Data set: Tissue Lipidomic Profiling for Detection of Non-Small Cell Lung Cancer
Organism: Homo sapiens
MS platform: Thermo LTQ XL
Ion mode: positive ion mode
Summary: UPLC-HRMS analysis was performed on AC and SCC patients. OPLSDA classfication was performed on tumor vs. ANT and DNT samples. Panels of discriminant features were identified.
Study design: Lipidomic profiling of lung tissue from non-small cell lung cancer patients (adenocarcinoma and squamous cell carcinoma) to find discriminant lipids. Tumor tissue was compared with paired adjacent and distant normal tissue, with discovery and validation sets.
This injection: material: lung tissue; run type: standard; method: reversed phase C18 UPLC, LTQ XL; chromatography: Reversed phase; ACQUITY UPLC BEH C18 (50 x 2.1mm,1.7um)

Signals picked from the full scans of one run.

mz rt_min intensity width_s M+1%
967.1022 4.65 2.6e3 38 -
393.2880 4.65 1.4e3 29 -
68.7703 4.65 1.2e3 116 -
130.1214 4.65 1.2e3 10 -
187.1065 4.65 1.2e3 24 -
149.0222 4.65 1.0e3 19 -
244.1888 4.69 3.6e3 39 -
275.2757 4.69 2.1e3 26 -
125.1061 4.69 1.7e3 51 -
254.1580 4.69 1.5e3 22 -
283.5413 4.69 1.2e3 31 -
413.2622 4.73 2.2e3 181 -
514.5145 4.73 2.1e3 12 -
279.1632 4.73 1.7e3 41 -
141.1378 4.73 1.6e3 29 -
281.1629 4.73 9.2e2 26 -
199.2927 4.77 5.0e3 39 -
1229.9857 4.77 1.7e3 17 -
88.5757 4.77 1.7e3 53 -
356.3167 4.77 1.7e3 22 -
158.0800 4.77 1.5e3 17 -
135.0017 4.77 1.5e3 43 -
190.9780 4.77 1.4e3 39 -
196.1548 4.77 1.4e3 24 -
95.0593 4.77 1.4e3 46 -
281.3202 4.77 8.0e2 24 -
195.1235 4.81 2.9e3 10 -
188.1267 4.81 2.3e3 41 -
192.1367 4.81 1.6e3 22 -
177.0064 4.81 1.0e3 29 -
429.3942 4.85 3.2e3 31 -
236.1116 4.85 2.7e3 43 -
97.0385 4.85 1.9e3 94 -
190.1235 4.85 1.0e3 10 -
113.1061 4.89 1.0e4 70 -
384.3540 4.89 3.7e3 39 -
429.3895 4.89 2.2e3 60 -
104.1059 4.89 2.2e3 63 -
197.3024 4.89 1.7e3 46 -
200.1633 4.89 1.3e3 22 -
330.3369 4.97 2.3e3 46 -
117.1012 4.97 1.3e3 36 -
328.2862 5.01 6.8e3 10 -
273.4881 5.01 4.5e3 12 -
141.1010 5.01 2.1e3 12 -
383.4007 5.01 2.0e3 63 -
156.0798 5.01 1.1e3 19 -
199.2423 5.01 9.1e2 17 -
96.0466 5.05 5.5e3 72 -
698.4918 5.05 4.7e3 12 -
177.0343 5.05 2.3e3 89 -
288.9200 5.05 1.9e3 41 -
315.7838 5.05 1.8e3 24 -
306.2408 5.05 1.6e3 60 -
88.5736 5.05 1.5e3 72 -
496.5030 5.09 7.8e3 10 -
698.5012 5.09 3.3e3 10 -
429.8148 5.09 3.2e3 24 -
618.9315 5.09 2.6e3 24 -
967.0780 5.09 2.4e3 24 -
136.0745 5.09 2.3e3 130 -
241.7722 5.09 1.9e3 24 -
524.6371 5.09 1.4e3 63 -
186.1475 5.09 1.4e3 29 -
142.9375 5.09 1.3e3 19 -
129.1010 5.09 1.3e3 19 -
217.1896 5.09 1.1e3 34 -
115.1217 5.13 3.5e3 80 -
496.5097 5.13 2.9e3 14 -
384.3353 5.13 2.8e3 46 -
339.3459 5.13 2.0e3 14 -
197.4610 5.13 1.3e3 58 -
311.0123 5.13 1.2e3 19 -
221.0596 5.13 1.1e3 17 -
384.4014 5.13 1.0e3 19 -
374.3470 5.17 2.3e3 19 -
191.0300 5.17 1.4e3 24 -
326.2699 5.17 1.3e3 27 -
338.3274 5.21 2.2e3 17 -
401.3750 5.21 1.9e3 14 -
429.4175 5.21 1.9e3 14 -
228.1962 5.21 1.8e3 31 -
128.0700 5.21 1.8e3 17 -
172.1335 5.21 1.8e3 22 -
132.0021 5.21 1.5e3 75 -
251.1420 5.21 1.4e3 43 -
188.1284 5.21 1.1e3 31 -
268.1027 5.21 9.7e2 27 -
184.1691 5.25 4.1e3 12 -
84.0827 5.25 3.0e3 17 -
302.3037 5.25 2.6e3 43 -
102.1306 5.25 2.5e3 19 -
102.0941 5.25 1.7e3 19 -
86.0953 5.29 5.6e3 106 -
212.1501 5.29 4.7e3 75 -
143.0804 5.29 1.8e3 12 -
246.2411 5.29 1.7e3 14 -
82.9438 5.29 9.6e2 14 -
250.1766 5.29 8.9e2 10 -
213.0029 5.33 4.6e3 41 -
